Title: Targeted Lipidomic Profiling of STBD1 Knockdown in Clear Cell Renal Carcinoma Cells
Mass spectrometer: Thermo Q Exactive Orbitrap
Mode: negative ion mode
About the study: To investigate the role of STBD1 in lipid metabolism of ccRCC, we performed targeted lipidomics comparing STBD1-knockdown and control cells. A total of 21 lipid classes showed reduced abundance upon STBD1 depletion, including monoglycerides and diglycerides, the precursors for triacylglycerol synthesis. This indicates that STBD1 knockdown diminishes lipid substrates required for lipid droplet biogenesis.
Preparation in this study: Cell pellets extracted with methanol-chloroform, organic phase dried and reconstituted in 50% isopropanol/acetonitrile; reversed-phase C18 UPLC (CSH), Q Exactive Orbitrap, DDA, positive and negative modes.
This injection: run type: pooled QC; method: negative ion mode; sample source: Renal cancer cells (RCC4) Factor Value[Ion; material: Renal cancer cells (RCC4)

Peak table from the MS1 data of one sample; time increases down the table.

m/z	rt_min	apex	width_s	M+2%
444.892	3.93	1.7e4	11	-
332.922	3.93	1.7e4	27	-
382.167	3.93	1.7e4	11	-
714.844	3.93	1.5e4	31	-
649.390	3.95	1.9e5	9	-
255.233	3.95	1.8e5	9	-
371.153	3.95	1.1e5	11	-
311.202	3.95	9.5e4	11	-
390.127	3.95	9.4e4	10	34
236.105	3.95	7.6e4	11	-
325.218	3.95	7.5e4	13	-
464.879	3.95	6.8e4	13	-
650.868	3.95	6.5e4	11	-
510.882	3.95	4.6e4	24	-
644.851	3.95	3.9e4	21	-
372.902	3.95	3.5e4	22	-
530.867	3.95	3.5e4	22	-
248.910	3.95	3.4e4	11	-
367.264	3.95	3.2e4	8	-
375.878	3.95	3.1e4	13	-
418.072	3.95	3.0e4	8	-
386.862	3.95	3.0e4	22	-
207.931	3.95	3.0e4	13	-
416.075	3.95	2.8e4	8	-
724.873	3.95	2.8e4	11	-
536.885	3.95	2.2e4	26	-
460.857	3.95	2.2e4	11	-
666.843	3.95	2.1e4	21	-
243.196	3.95	2.1e4	18	-
566.903	3.95	2.1e4	13	-
322.887	3.95	2.1e4	11	-
204.940	3.95	2.0e4	16	-
227.894	3.95	2.0e4	11	-
299.223	3.95	2.0e4	16	-
255.822	3.95	2.0e4	14	-
203.060	3.95	1.9e4	10	-
322.905	3.95	1.9e4	14	-
312.885	3.95	1.8e4	19	-
401.926	3.95	1.8e4	11	-
624.802	3.95	1.8e4	18	-
